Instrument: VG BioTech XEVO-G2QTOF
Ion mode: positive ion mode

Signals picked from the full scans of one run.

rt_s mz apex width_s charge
4 163.941 5.9e2 2 -
4 159.966 4.0e2 1 -
6 97.967 3.6e2 2 -
6 184.987 3.7e2 0 -
6 186.956 9.3e2 4 -
6 143.958 3.7e2 1 -
7 186.957 9.9e2 12 1
9 163.943 4.7e2 2 1
9 159.969 4.3e2 1 -
10 143.960 5.8e2 3 -
11 145.931 4.3e2 1 -
12 159.968 4.2e2 1 -
13 117.935 4.1e2 3 -
13 159.971 3.9e2 1 -
14 143.959 5.1e2 3 -
14 159.967 6.0e2 1 -
15 182.989 4.5e2 2 -
16 182.985 4.9e2 2 -
16 158.004 3.8e2 5 -
17 118.946 4.4e2 1 -
17 159.966 3.6e2 1 -
17 159.971 3.6e2 1 -
17 182.989 3.8e2 1 -
17 117.934 3.6e2 1 -
18 159.967 4.5e2 3 -
18 182.985 7.7e2 2 -
18 118.943 5.6e2 1 -
19 158.002 4.4e2 2 -
21 145.929 4.0e2 2 -
22 163.941 5.6e2 11 1
22 117.935 4.1e2 5 -
22 145.932 3.7e2 0 -
22 158.001 4.7e2 1 -
22 143.960 4.5e2 1 -
23 118.943 4.4e2 4 -
24 159.968 4.8e2 2 -
24 143.962 3.7e2 1 -
25 143.960 3.9e2 1 -
26 143.958 3.8e2 2 -
27 186.960 7.6e2 1 -
28 143.961 5.0e2 3 -
28 159.969 3.9e2 2 -
28 128.952 8.9e2 4 1
28 163.940 5.0e2 5 -
28 118.943 5.6e2 4 -
29 145.932 4.0e2 1 -
29 182.985 6.3e2 10 -
29 159.971 3.6e2 3 -
31 159.966 5.2e2 4 -
31 158.007 3.9e2 1 -
31 135.948 6.4e2 1 -
32 158.003 3.6e2 2 -
32 163.942 4.6e2 2 -
34 143.960 5.0e2 3 -
36 142.960 3.8e2 1 -
36 128.952 9.4e2 8 -
36 158.004 4.0e2 3 -
37 117.939 3.9e2 1 -
37 163.939 4.3e2 3 1
37 113.966 4.8e2 1 -
38 182.987 4.9e2 5 -
38 145.931 5.4e2 1 1
38 143.960 4.1e2 8 -
38 135.946 9.2e2 5 1
38 117.936 3.6e2 1 -
38 184.989 3.6e2 1 -
39 158.003 3.9e2 1 -
39 159.968 4.2e2 3 -
39 117.934 4.0e2 1 -
40 163.940 5.2e2 2 -
41 118.943 4.7e2 1 -
42 225.985 4.9e2 0 -
43 203.920 4.4e2 1 -
43 106.999 3.8e2 1 -
43 115.988 6.3e2 1 -
43 612.886 4.3e2 1 -
43 316.957 4.1e2 1 -
43 413.867 6.3e2 1 -
43 298.940 5.1e2 1 -
43 316.952 4.4e2 1 -
43 242.999 6.0e2 1 -
43 413.937 6.0e2 1 -
43 468.919 4.9e2 1 -
43 299.894 3.9e2 1 -
44 240.956 5.0e2 1 -
44 255.942 4.3e2 2 -
44 94.547 3.8e2 1 -
44 357.930 3.7e2 1 -
44 452.897 7.2e2 1 -
44 528.908 4.9e2 1 -
44 586.882 4.0e2 1 -
44 266.017 3.9e2 1 -
44 415.866 3.7e2 1 -
44 613.905 4.3e2 1 -
44 812.844 4.0e2 1 -
44 582.888 9.7e2 1 -
44 613.881 5.5e2 1 -
44 537.893 4.1e2 1 -
44 337.968 3.8e2 1 -
44 726.886 3.6e2 2 -
44 414.919 6.0e2 2 -
44 615.887 3.6e2 3 -
44 498.904 1.0e3 1 -
44 316.954 5.9e2 1 -
44 70.980 4.8e2 1 -
44 469.923 4.7e2 1 -
44 585.879 4.6e2 2 -
45 414.876 4.4e2 1 -
45 584.399 4.3e2 2 -
45 797.859 4.3e2 1 -
45 527.914 7.9e2 1 -
45 697.870 7.0e2 1 -
45 869.833 6.4e2 1 -
45 498.924 6.0e2 1 -
45 453.914 5.8e2 1 -
45 471.920 4.9e2 2 -
45 812.353 3.9e2 1 -
45 970.845 3.6e2 1 -
45 413.872 8.2e2 2 -
45 272.945 7.3e2 3 -
45 856.852 5.0e2 2 -
45 926.324 4.5e2 1 -
45 529.904 4.0e2 2 -
45 83.016 3.8e2 3 -
45 610.902 7.3e2 1 -
45 699.874 7.0e2 1 1
45 586.889 6.6e2 2 -
45 813.863 6.0e2 1 -
45 298.937 5.9e2 1 -
45 644.870 5.5e2 1 -
45 725.879 4.4e2 1 -
45 784.844 4.2e2 1 -
45 454.909 4.1e2 1 -
45 241.954 4.0e2 2 -
45 1012.809 4.0e2 3 -
45 697.374 3.9e2 3 -
45 131.023 3.8e2 3 -
45 356.933 1.0e3 2 -
45 186.956 6.2e2 1 -
45 811.850 4.6e2 1 -
45 1011.821 3.7e2 1 -
45 855.353 6.1e2 3 -
45 983.833 5.3e2 1 -
45 700.880 5.2e2 1 -
45 697.892 4.0e2 2 -
45 741.379 3.8e2 1 -
45 756.877 3.7e2 2 -
45 870.848 8.6e2 3 1
45 755.367 4.9e2 3 1
45 970.820 3.7e2 1 -
45 355.938 8.6e2 3 -
45 696.867 7.0e2 1 -
45 316.958 6.5e2 1 -
45 70.980 6.4e2 1 -
45 728.873 4.9e2 2 -
45 537.891 4.8e2 3 -
45 839.848 4.6e2 3 -
45 797.361 4.4e2 2 2
45 539.889 4.1e2 1 -
45 242.956 4.1e2 2 -
45 614.882 8.1e2 1 -
45 696.881 6.3e2 1 -
45 983.817 5.4e2 3 -
45 160.994 5.2e2 5 -
45 798.868 4.5e2 1 -
45 357.929 4.4e2 1 -
45 868.347 4.2e2 3 -
45 254.939 3.9e2 2 -
45 841.350 3.6e2 2 -
46 499.910 1.0e3 3 -
46 538.896 7.8e2 1 -
46 698.887 7.4e2 1 -
46 927.821 6.8e2 1 1
46 468.925 6.3e2 1 -
46 870.344 5.3e2 3 -
46 856.346 4.4e2 3 -
46 83.038 4.2e2 2 -
46 424.954 3.7e2 2 -
46 625.883 3.7e2 1 -
46 453.902 8.7e2 3 -
46 106.005 7.5e2 4 -
46 500.909 5.8e2 3 -
46 337.972 5.5e2 2 -
46 954.831 5.3e2 2 -
46 425.954 4.6e2 3 -
46 424.959 4.4e2 2 -
46 724.878 4.0e2 2 -
46 254.944 4.0e2 1 -
46 984.820 7.4e2 1 -
46 186.960 6.6e2 3 -
46 842.851 4.8e2 3 -
46 231.927 4.6e2 2 -
46 1213.777 4.4e2 2 -
46 854.352 4.1e2 3 -
46 752.864 6.3e2 1 -
46 756.366 4.4e2 2 -
46 84.013 4.0e2 2 -
46 469.914 8.3e2 3 -
46 811.855 7.7e2 2 -
46 798.356 6.2e2 2 -
